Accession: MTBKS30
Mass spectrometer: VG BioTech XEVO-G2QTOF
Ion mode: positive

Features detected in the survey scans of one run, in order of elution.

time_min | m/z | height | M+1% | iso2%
3.96 | 223.132 | 2.6e2 | - | -
3.97 | 130.005 | 1.7e2 | - | -
3.98 | 387.205 | 3.4e2 | - | -
3.98 | 398.179 | 2.4e2 | - | -
3.98 | 251.123 | 2.0e2 | - | -
3.98 | 389.212 | 1.9e2 | - | -
3.98 | 155.110 | 1.6e2 | - | -
3.99 | 389.223 | 2.8e2 | - | -
3.99 | 711.284 | 2.6e2 | - | -
3.99 | 339.101 | 2.0e2 | - | -
4.00 | 569.230 | 2.7e2 | - | -
4.00 | 167.106 | 1.6e2 | - | -
4.00 | 427.180 | 1.3e2 | - | -
4.00 | 187.095 | 2.2e2 | - | -
4.00 | 182.985 | 1.7e2 | - | -
4.00 | 202.949 | 1.7e2 | - | -
4.01 | 169.087 | 4.8e2 | - | -
4.01 | 311.128 | 3.0e2 | - | -
4.01 | 567.186 | 2.7e2 | - | -
4.01 | 453.270 | 2.3e2 | - | -
4.01 | 137.057 | 1.8e2 | - | -
4.01 | 569.243 | 4.3e2 | - | -
4.01 | 128.952 | 2.7e2 | - | -
4.01 | 504.208 | 1.6e2 | - | -
4.02 | 251.169 | 2.2e2 | - | -
4.02 | 471.275 | 1.6e2 | - | -
4.02 | 107.085 | 1.6e2 | - | -
4.02 | 731.295 | 1.5e2 | 56 | -
4.02 | 154.987 | 1.5e2 | - | -
4.03 | 110.020 | 3.5e2 | - | -
4.03 | 143.039 | 1.5e2 | - | -
4.03 | 839.318 | 2.4e2 | 29 | -
4.03 | 486.736 | 1.9e2 | - | -
4.03 | 371.145 | 1.8e2 | - | -
4.03 | 135.116 | 1.5e2 | - | -
4.03 | 153.130 | 1.4e2 | - | -
4.04 | 839.339 | 3.4e2 | - | -
4.04 | 425.156 | 2.8e2 | - | -
4.04 | 372.198 | 2.4e2 | - | -
4.04 | 358.224 | 2.2e2 | - | -
4.04 | 129.129 | 1.4e2 | - | -
4.06 | 207.142 | 4.0e2 | - | -
4.06 | 130.008 | 2.2e2 | - | -
4.06 | 141.090 | 1.5e2 | - | -
4.07 | 182.194 | 3.6e2 | - | -
4.07 | 304.053 | 3.4e2 | - | -
4.07 | 182.185 | 3.2e2 | - | -
4.07 | 466.104 | 3.2e2 | - | -
4.08 | 432.260 | 2.0e2 | - | -
4.09 | 413.341 | 1.8e2 | 43 | -
4.10 | 427.169 | 3.2e2 | - | -
4.10 | 309.110 | 2.5e2 | - | -
4.10 | 755.322 | 2.4e2 | - | -
4.10 | 753.348 | 1.5e2 | - | -
4.10 | 591.385 | 1.5e2 | - | -
4.11 | 191.145 | 3.8e2 | - | -
4.11 | 755.339 | 2.9e2 | - | -
4.11 | 753.323 | 2.4e2 | - | -
4.11 | 434.115 | 1.7e2 | - | -
4.11 | 754.351 | 1.6e2 | - | -
4.11 | 486.226 | 1.6e2 | - | -
4.11 | 129.053 | 1.4e2 | - | -
4.11 | 202.948 | 1.3e2 | - | -
4.12 | 186.957 | 2.7e2 | - | -
4.12 | 207.136 | 2.7e2 | - | -
4.12 | 173.127 | 1.8e2 | - | -
4.13 | 215.104 | 3.5e2 | - | -
4.13 | 197.119 | 1.5e2 | - | -
4.14 | 233.113 | 5.0e2 | - | -
4.14 | 608.289 | 2.3e2 | - | -
4.14 | 503.262 | 2.0e2 | - | -
4.14 | 155.108 | 1.6e2 | - | -
4.15 | 611.152 | 4.2e2 | - | -
4.15 | 624.292 | 3.7e2 | - | -
4.15 | 133.102 | 2.1e2 | - | -
4.15 | 590.277 | 1.4e2 | - | -
4.16 | 839.301 | 2.1e2 | - | -
4.16 | 119.087 | 1.4e2 | - | -
4.16 | 693.282 | 1.4e2 | - | -
4.20 | 153.128 | 1.5e2 | - | -
4.20 | 486.236 | 1.3e2 | - | -
4.21 | 633.131 | 4.7e2 | - | -
4.21 | 1242.231 | 2.8e2 | - | -
4.21 | 85.030 | 2.0e2 | - | -
4.23 | 330.172 | 3.3e2 | - | -
4.23 | 184.985 | 2.3e2 | - | -
4.23 | 614.137 | 2.3e2 | - | -
4.24 | 177.053 | 4.0e2 | - | -
4.25 | 435.162 | 3.8e2 | - | -
4.25 | 414.235 | 2.4e2 | - | -
4.26 | 621.362 | 4.8e2 | - | -
4.26 | 423.292 | 4.4e2 | - | -
4.26 | 590.278 | 2.5e2 | - | -
4.26 | 325.101 | 2.1e2 | - | -
4.26 | 479.113 | 1.5e2 | - | -
4.27 | 783.410 | 1.5e2 | - | -
4.27 | 543.221 | 1.4e2 | - | -
4.28 | 441.299 | 4.7e2 | - | -
4.28 | 609.292 | 3.7e2 | - | -
4.28 | 355.108 | 2.2e2 | - | -
4.28 | 695.306 | 1.6e2 | - | -
4.29 | 211.170 | 4.8e2 | - | -
4.29 | 139.077 | 4.1e2 | - | -
4.29 | 355.115 | 3.3e2 | - | -
4.29 | 193.160 | 2.5e2 | - | -
4.29 | 858.364 | 2.3e2 | - | -
4.29 | 593.310 | 2.0e2 | - | -
4.29 | 469.261 | 2.0e2 | - | -
4.29 | 374.226 | 1.7e2 | - | -
4.29 | 109.100 | 1.3e2 | - | -
4.30 | 139.075 | 5.3e2 | - | -
4.30 | 167.072 | 4.8e2 | - | -
4.30 | 950.249 | 2.6e2 | - | -
4.30 | 1169.390 | 2.0e2 | - | -
4.30 | 153.127 | 1.8e2 | - | -
4.30 | 859.384 | 1.8e2 | - | -
4.30 | 207.133 | 1.6e2 | - | -
4.31 | 606.265 | 2.7e2 | - | -
4.31 | 485.253 | 2.5e2 | - | -
4.31 | 154.990 | 1.4e2 | - | -
4.34 | 841.364 | 2.7e2 | 78 | -
4.34 | 611.320 | 1.4e2 | - | -
4.34 | 427.179 | 1.4e2 | - | -
4.34 | 211.132 | 1.4e2 | - | -
4.34 | 159.964 | 1.4e2 | - | -
4.34 | 158.002 | 4.9e2 | - | -
4.34 | 565.225 | 1.7e2 | - | -
4.34 | 141.091 | 3.4e2 | - | -
4.34 | 110.020 | 3.0e2 | - | -
4.35 | 169.977 | 3.5e2 | - | -
4.35 | 186.954 | 3.5e2 | - | -
4.35 | 102.013 | 2.4e2 | - | -
4.35 | 441.301 | 2.7e2 | - | -
4.35 | 963.260 | 2.3e2 | - | -
4.35 | 179.144 | 2.2e2 | - | -
4.35 | 513.167 | 1.5e2 | - | -
4.36 | 567.217 | 3.0e2 | - | -
4.36 | 163.039 | 2.1e2 | - | -
4.36 | 405.285 | 1.9e2 | - | -
4.37 | 449.100 | 5.2e2 | - | -
4.37 | 210.160 | 4.5e2 | - | -
4.37 | 469.253 | 3.9e2 | - | -
4.37 | 441.289 | 2.7e2 | - | -
4.37 | 173.133 | 2.2e2 | - | -
4.37 | 459.307 | 2.1e2 | - | -
4.37 | 187.096 | 2.0e2 | - | -
4.37 | 127.038 | 1.5e2 | - | -
4.37 | 147.929 | 1.5e2 | - | -
4.37 | 151.077 | 1.4e2 | - | -
4.38 | 149.135 | 4.0e2 | - | -
4.38 | 487.270 | 2.4e2 | - | -
4.38 | 987.498 | 2.4e2 | - | -
4.38 | 339.106 | 2.2e2 | - | -
4.38 | 417.270 | 1.8e2 | - | -
4.38 | 988.479 | 1.6e2 | - | -
4.38 | 423.292 | 3.5e2 | - | -
4.38 | 963.274 | 3.2e2 | - | -
4.38 | 470.260 | 3.0e2 | - | -
4.38 | 267.173 | 1.9e2 | - | -
4.38 | 476.217 | 1.9e2 | - | -
4.38 | 753.307 | 1.3e2 | - | -
4.39 | 128.950 | 3.1e2 | - | -
4.39 | 181.120 | 1.7e2 | - | -
4.39 | 715.298 | 1.6e2 | - | -
4.40 | 626.319 | 4.0e2 | - | -
4.40 | 449.116 | 3.7e2 | - | -
4.40 | 199.060 | 1.9e2 | - | -
4.40 | 601.238 | 1.6e2 | - | -
4.40 | 179.105 | 1.4e2 | - | -
4.41 | 112.018 | 3.8e2 | - | -
4.41 | 130.967 | 2.8e2 | - | -
4.41 | 608.281 | 2.2e2 | - | -
4.41 | 287.054 | 4.4e2 | - | -
4.41 | 177.051 | 3.6e2 | - | -
4.41 | 257.187 | 3.2e2 | - | -
4.41 | 211.162 | 2.0e2 | - | -
4.41 | 90.506 | 1.7e2 | - | -
4.42 | 451.249 | 1.7e2 | - | -
4.42 | 536.236 | 1.4e2 | - | -
4.42 | 465.230 | 2.0e2 | - | -
4.42 | 869.302 | 1.8e2 | - | -
4.42 | 339.113 | 1.4e2 | - | -
4.42 | 207.069 | 1.4e2 | - | -
4.43 | 469.157 | 3.0e2 | - | -
4.43 | 207.064 | 1.8e2 | - | -
4.43 | 257.195 | 1.7e2 | - | -
4.43 | 269.135 | 4.4e2 | - | -
4.43 | 738.353 | 2.1e2 | - | -
4.43 | 121.101 | 1.7e2 | - | -
4.43 | 191.105 | 1.5e2 | - | -
4.43 | 1007.339 | 1.4e2 | - | -
4.43 | 143.040 | 1.4e2 | - | -
4.43 | 255.156 | 1.3e2 | - | -
4.44 | 128.948 | 3.4e2 | - | -
4.44 | 213.183 | 2.0e2 | - | -
4.44 | 448.213 | 1.9e2 | - | -
4.44 | 182.988 | 1.6e2 | - | -
4.44 | 252.136 | 1.6e2 | - | -
4.44 | 431.195 | 1.4e2 | - | -
4.44 | 839.332 | 1.3e2 | - | -
